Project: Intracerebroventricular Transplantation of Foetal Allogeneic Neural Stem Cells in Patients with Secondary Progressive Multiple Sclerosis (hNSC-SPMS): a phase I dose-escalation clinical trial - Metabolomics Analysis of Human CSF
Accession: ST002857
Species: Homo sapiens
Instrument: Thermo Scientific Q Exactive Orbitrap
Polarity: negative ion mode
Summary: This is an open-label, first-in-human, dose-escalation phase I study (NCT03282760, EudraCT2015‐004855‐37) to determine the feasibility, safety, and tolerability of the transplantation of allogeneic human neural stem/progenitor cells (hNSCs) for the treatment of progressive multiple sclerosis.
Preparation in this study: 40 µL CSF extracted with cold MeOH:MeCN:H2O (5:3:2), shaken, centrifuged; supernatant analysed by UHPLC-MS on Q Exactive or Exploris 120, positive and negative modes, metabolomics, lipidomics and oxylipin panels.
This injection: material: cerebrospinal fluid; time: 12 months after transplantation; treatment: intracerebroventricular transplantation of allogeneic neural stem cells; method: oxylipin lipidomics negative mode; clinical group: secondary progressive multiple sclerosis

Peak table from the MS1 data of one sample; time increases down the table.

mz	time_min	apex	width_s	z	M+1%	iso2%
561.9755	3.29	5.1e4	2	1	42	-
400.9893	3.29	4.7e4	2	-	-	-
364.9313	3.29	4.6e4	1	-	-	-
405.0529	3.29	4.5e4	2	-	-	-
441.9022	3.29	4.5e4	2	-	-	-
451.9309	3.29	4.4e4	2	-	-	-
405.0896	3.29	4.3e4	2	-	-	-
397.0034	3.29	4.2e4	2	-	-	-
431.0312	3.29	4.1e4	2	-	-	-
453.0126	3.29	3.7e4	2	-	-	-
355.0289	3.29	3.5e4	1	-	-	-
383.0327	3.29	3.4e4	2	-	-	-
317.6265	3.29	3.2e4	2	-	-	-
446.9945	3.29	3.2e4	2	-	-	-
215.0044	3.29	3.2e4	2	-	-	-
409.9318	3.29	2.9e4	2	-	-	-
459.9802	3.29	2.7e4	2	-	-	-
345.0318	3.29	2.7e4	2	-	-	-
453.9279	3.29	2.7e4	1	-	-	-
443.8990	3.29	2.7e4	3	-	-	-
433.0079	3.29	2.3e4	3	-	-	-
411.9793	3.29	2.3e4	2	-	-	-
227.1650	3.29	1.1e5	7	1	15	-
215.0535	3.29	3.2e4	26	-	-	-
573.1094	3.29	2.8e4	10	-	-	-
241.2172	3.29	2.4e4	77	-	-	-
261.0986	3.30	2.8e4	10	-	-	-
247.1704	3.31	3.7e4	2	-	-	-
473.2394	3.32	5.2e4	2	-	-	-
139.0060	3.32	4.4e4	33	-	-	-
177.0914	3.33	2.9e4	4	-	-	-
285.2073	3.34	2.8e4	11	-	-	-
257.9136	3.35	2.5e4	4	-	-	-
330.2369	3.36	3.3e4	2	-	-	-
136.8935	3.36	2.4e4	3	-	-	-
329.2336	3.38	2.0e5	4	-	-	-
423.9355	3.38	8.7e4	1	-	-	-
383.0106	3.38	1.8e5	5	-	-	-
365.9215	3.38	1.7e5	10	-	-	-
464.1135	3.38	1.5e5	203	-	-	-
218.9821	3.39	3.2e5	106	-	-	-
530.0426	3.39	2.9e5	4	1	56	-
357.0140	3.39	1.4e5	3	-	-	-
375.0240	3.39	1.4e5	4	-	-	-
243.0354	3.39	3.3e5	3	-	-	-
381.9665	3.39	2.4e5	5	-	-	-
382.0027	3.39	2.3e5	11	-	-	-
581.1409	3.39	1.8e5	129	-	-	-
185.1177	3.39	1.4e5	85	-	-	-
221.0485	3.40	3.3e5	2	-	-	-
339.9842	3.40	3.3e5	6	-	-	-
463.2341	3.40	2.8e5	4	-	-	-
224.6703	3.40	2.5e5	3	-	-	-
340.9813	3.40	2.1e5	5	-	-	-
239.6693	3.40	1.9e5	3	-	-	-
384.9498	3.40	1.8e5	3	-	-	-
167.0368	3.40	1.4e5	6	-	-	-
300.0257	3.40	1.3e5	2	-	-	-
222.3169	3.40	1.2e5	4	-	-	-
277.0335	3.40	3.1e5	2	-	-	-
310.9896	3.40	2.8e5	3	-	-	-
224.6750	3.40	2.6e5	3	-	-	-
608.0365	3.40	2.6e5	3	1	59	-
600.0258	3.40	2.3e5	4	1	52	-
150.0078	3.40	2.0e5	5	-	-	-
146.9601	3.40	1.8e5	8	-	-	-
192.9802	3.40	1.7e5	3	-	-	-
336.9894	3.40	1.5e5	4	-	-	-
382.9493	3.40	1.3e5	3	-	-	-
143.0702	3.40	1.2e5	5	-	-	-
206.9961	3.41	3.4e5	3	-	-	-
242.0385	3.41	3.3e5	3	-	-	-
351.0344	3.41	2.8e5	3	-	-	-
353.0309	3.41	2.2e5	1	-	-	-
449.9511	3.41	1.7e5	2	-	-	-
316.0573	3.41	1.6e5	2	-	-	-
166.0430	3.41	1.4e5	3	-	-	-
150.9876	3.41	1.0e5	2	-	-	-
100.9322	3.41	3.2e5	4	-	-	-
439.9223	3.41	2.2e5	3	-	-	-
158.9776	3.41	1.5e5	103	-	-	-
406.9719	3.41	1.4e5	2	-	-	-
484.9995	3.42	2.6e5	5	-	-	-
121.0284	3.42	1.6e5	176	-	-	-
131.0702	3.42	8.4e4	30	-	-	-
330.9526	3.42	1.5e5	3	-	-	-
510.1191	3.42	1.4e5	20	-	-	-
363.9248	3.43	2.9e5	7	-	-	-
433.9645	3.43	1.7e5	4	-	-	-
655.1596	3.43	1.3e5	54	-	-	-
327.0338	3.43	1.1e5	3	-	-	-
505.9798	3.43	9.4e4	3	-	-	-
134.8935	3.43	6.8e4	26	-	-	-
355.9869	3.43	1.4e5	6	-	-	-
164.9265	3.43	1.3e5	106	-	-	-
430.0061	3.43	1.2e5	6	1	37	-
203.0594	3.43	1.2e5	9	-	-	-
398.0336	3.43	9.2e4	5	-	-	-
208.9530	3.43	7.1e4	2	-	-	-
170.8323	3.44	6.1e4	8	-	-	-
166.9233	3.44	5.9e4	4	-	-	-
105.0444	3.44	4.0e4	5	-	-	-
375.9500	3.44	2.5e5	9	-	-	-
390.2861	3.44	1.0e5	2	-	-	-
321.9820	3.44	6.4e4	3	-	-	-
128.0341	3.44	5.8e4	32	-	-	-
199.0972	3.44	4.8e4	27	-	-	-
594.1232	3.44	4.2e4	6	-	-	-
417.9800	3.44	3.7e4	5	-	-	-
337.9882	3.44	3.5e4	3	-	-	-
191.9458	3.44	3.1e4	4	-	-	-
582.1411	3.45	8.7e4	30	-	-	-
149.0709	3.45	6.5e4	19	-	-	-
162.0187	3.45	5.7e4	23	-	-	-
302.9850	3.45	5.4e4	2	-	-	-
366.9212	3.45	4.8e4	3	-	-	-
153.1022	3.45	4.5e4	6	-	-	-
102.9321	3.45	4.3e4	6	-	-	-
267.0723	3.45	3.9e4	14	-	-	-
157.0497	3.45	3.7e4	21	-	-	-
160.8411	3.45	3.5e4	11	-	-	-
424.9364	3.45	2.6e4	2	-	-	-
156.8938	3.45	6.4e4	26	-	-	-
124.0504	3.45	4.4e4	6	-	-	-
161.0447	3.45	3.8e4	23	-	-	-
137.0235	3.45	3.5e4	6	-	-	-
346.9793	3.45	3.5e4	2	-	-	-
201.0762	3.45	3.4e4	9	-	-	-
180.9725	3.46	8.8e4	18	-	-	-
425.9331	3.46	4.8e4	2	-	-	-
265.1424	3.46	4.4e4	2	-	-	-
127.8690	3.46	4.4e4	8	-	-	-
171.0191	3.46	4.1e4	23	-	-	-
451.9693	3.46	3.9e4	4	-	-	-
660.0000	3.46	2.9e4	9	-	-	-
212.1287	3.46	2.6e4	7	-	-	-
243.1602	3.47	2.3e5	4	-	-	-
656.1601	3.47	7.0e4	15	-	-	-
148.9791	3.47	3.7e4	5	-	-	-
303.0302	3.47	3.5e4	2	-	-	-
139.0502	3.47	2.9e4	5	-	-	-
595.1213	3.47	2.4e4	29	-	-	-
267.1141	3.47	2.8e5	2	1	24	-
135.0440	3.47	7.6e4	21	-	-	-
551.1476	3.47	4.4e4	5	-	-	-
137.0345	3.47	3.3e4	5	-	-	-
339.9192	3.47	3.1e4	13	-	-	-
183.0767	3.47	2.6e4	12	-	-	-
346.0541	3.48	2.4e5	3	1	12	-
494.1101	3.48	2.0e5	3	1	38	-
223.3792	3.48	8.4e4	6	-	-	-
215.0091	3.48	7.1e4	18	-	-	-
336.0252	3.48	4.5e4	2	-	-	-
125.0708	3.48	4.3e4	56	-	-	-
530.0866	3.48	3.0e4	3	-	-	-
356.9878	3.48	2.3e4	4	-	-	-
127.0137	3.48	2.2e4	24	-	-	-
133.0396	3.48	4.3e4	19	-	-	-
327.9930	3.48	3.6e4	1	-	-	-
396.0184	3.48	3.3e4	6	-	-	-
240.9109	3.48	3.0e4	10	-	-	-
216.9659	3.48	2.7e4	5	-	-	-
141.0546	3.48	2.5e4	14	-	-	-
197.0927	3.48	2.5e4	34	-	-	-
158.0813	3.48	2.4e4	18	-	-	-
320.8864	3.48	2.4e4	8	-	-	-
146.9375	3.49	1.6e5	12	-	-	-
499.0900	3.49	9.1e4	23	1	46	-
160.8917	3.49	7.5e4	25	-	-	-
102.9474	3.49	6.7e4	13	-	-	-
134.0348	3.49	4.5e4	19	-	-	-
279.9081	3.49	4.5e4	7	-	-	-
178.9196	3.49	4.0e4	8	-	-	-
325.9965	3.49	3.9e4	2	-	-	-
136.8934	3.49	3.3e4	15	-	-	-
136.0504	3.49	3.2e4	12	-	-	-
155.0703	3.49	3.1e4	11	-	-	-
376.0243	3.49	2.9e4	3	-	-	-
299.1862	3.49	2.9e4	3	-	-	-
304.9143	3.49	2.7e4	3	-	-	-
396.0367	3.49	2.7e4	3	-	-	-
182.9205	3.49	2.6e4	8	-	-	-
123.9008	3.49	5.8e4	17	-	-	-
199.9405	3.49	4.7e4	18	-	-	-
183.1381	3.49	4.0e4	4	-	-	-
261.9417	3.49	3.6e4	4	-	-	-
162.8381	3.49	3.3e4	11	-	-	-
113.0231	3.49	3.1e4	4	-	-	-
286.9696	3.49	2.7e4	8	-	-	-
521.0819	3.49	2.6e4	2	-	-	-
152.0706	3.49	2.2e4	16	-	-	-
167.0704	3.49	2.2e4	4	-	-	-
231.9316	3.50	3.8e4	11	-	-	-
587.9784	3.50	3.1e4	8	-	-	-
226.9970	3.50	2.5e4	11	-	-	-
373.0453	3.50	2.3e5	3	1	36	19
187.1332	3.50	1.4e5	6	1	13	-
145.9297	3.50	6.7e4	15	-	-	-
125.0344	3.50	3.7e4	57	-	-	-
148.9486	3.50	2.5e4	7	-	-	-
